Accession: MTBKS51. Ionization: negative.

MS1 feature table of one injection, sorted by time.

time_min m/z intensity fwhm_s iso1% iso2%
0.14 180.910 8.1e0 3 - -
0.14 217.864 8.1e0 3 - -
0.15 146.945 2.1e1 4 - -
0.15 183.016 1.4e1 7 - -
0.20 173.876 1.4e1 5 - -
0.22 229.018 8.1e0 3 - -
0.25 100.933 7.1e0 6 - -
0.25 137.012 4.7e1 22 - -
0.27 178.980 1.5e1 5 - -
0.27 159.896 1.3e1 3 - -
0.27 218.877 1.0e1 4 - -
0.28 145.935 9.1e0 8 - -
0.30 102.952 3.0e1 36 - -
0.30 161.896 8.1e0 4 - -
0.30 174.887 1.2e1 4 - -
0.31 180.910 1.0e1 5 - -
0.32 190.931 1.9e1 10 - -
0.33 162.987 1.3e1 4 - -
0.35 134.991 1.6e1 10 - -
0.36 263.871 1.1e1 6 - -
0.36 180.905 9.1e0 8 - -
0.37 174.879 8.1e0 5 - -
0.39 218.875 8.1e0 3 - -
0.41 160.905 1.2e1 4 - -
0.44 146.941 1.6e1 10 - -
0.44 118.994 1.0e1 7 - -
0.46 173.875 1.5e1 2 - -
0.47 145.939 8.1e0 2 - -
0.48 100.939 7.1e0 5 - -
0.49 146.945 2.2e1 6 - -
0.50 160.901 7.6e0 4 - -
0.51 137.011 4.5e1 21 - -
0.52 159.902 9.0e0 4 - -
0.52 174.884 9.0e0 5 - -
0.54 116.932 2.2e1 16 - -
0.54 103.921 1.5e1 4 - -
0.54 158.896 9.1e0 3 - -
0.55 145.932 9.9e0 5 - -
0.56 263.877 9.2e0 4 - -
0.57 174.875 8.1e0 3 - -
0.57 218.874 9.1e0 4 - -
0.60 180.909 9.1e0 4 - -
0.62 190.931 1.9e1 3 - -
0.63 173.872 1.2e1 3 - -
0.64 101.949 8.6e0 4 - -
0.65 160.897 9.1e0 6 - -
0.66 183.021 2.1e1 4 - -
0.66 134.989 1.7e1 5 - -
0.66 103.923 1.4e1 6 - -
0.67 178.981 1.5e1 3 - -
0.67 162.893 1.4e1 4 - -
0.68 158.896 9.1e0 3 - -
0.70 146.964 6.4e1 4 - -
0.70 434.873 2.1e1 3 - -
0.71 548.854 4.1e1 3 - -
0.71 228.975 3.1e1 3 - -
0.71 420.899 3.0e1 3 - -
0.71 878.817 2.5e1 3 - -
0.71 778.799 2.4e1 3 - -
0.71 246.963 2.1e1 3 - -
0.71 789.790 2.1e1 4 - -
0.71 175.966 1.8e1 3 - -
0.72 760.835 7.6e1 2 - -
0.72 745.861 7.4e1 3 - -
0.72 744.860 7.3e1 3 - -
0.72 730.880 6.5e1 3 - -
0.72 116.989 6.0e1 4 - -
0.72 1103.775 1.6e1 2 - -
0.73 115.993 6.5e1 4 - -
0.74 332.940 9.1e0 4 - -
0.79 508.956 6.7e1 2 - -
0.85 779.604 7.1e1 2 - -
0.86 804.934 4.8e1 3 - -
0.87 102.059 5.1e1 3 - -
0.87 333.859 3.9e1 4 - -
0.87 466.811 2.6e1 4 - -
0.88 165.043 6.7e1 5 - -
0.88 124.985 3.5e1 5 - -
0.88 517.133 2.7e1 3 - -
0.88 334.074 2.2e1 3 - -
0.89 259.026 7.2e1 7 - -
0.90 649.047 3.2e1 3 - -
0.90 486.760 2.8e1 3 - -
0.90 107.996 5.8e1 6 - -
0.90 350.826 3.6e1 4 - -
0.90 165.910 1.8e1 3 - -
0.91 700.975 7.1e1 5 - -
0.91 126.912 5.8e1 4 - -
0.91 362.723 5.6e1 4 - -
0.91 549.058 3.7e1 6 - -
0.91 644.038 3.7e1 3 - -
0.93 267.077 6.7e1 2 - -
0.93 463.037 4.2e1 4 - -
0.94 126.908 5.7e1 4 - -
0.94 261.076 3.0e1 4 - -
0.95 638.033 7.1e1 3 - -
0.95 224.071 7.0e1 2 - -
0.95 649.183 7.0e1 2 - -
0.95 306.082 6.7e1 3 - -
0.95 491.993 6.6e1 4 - -
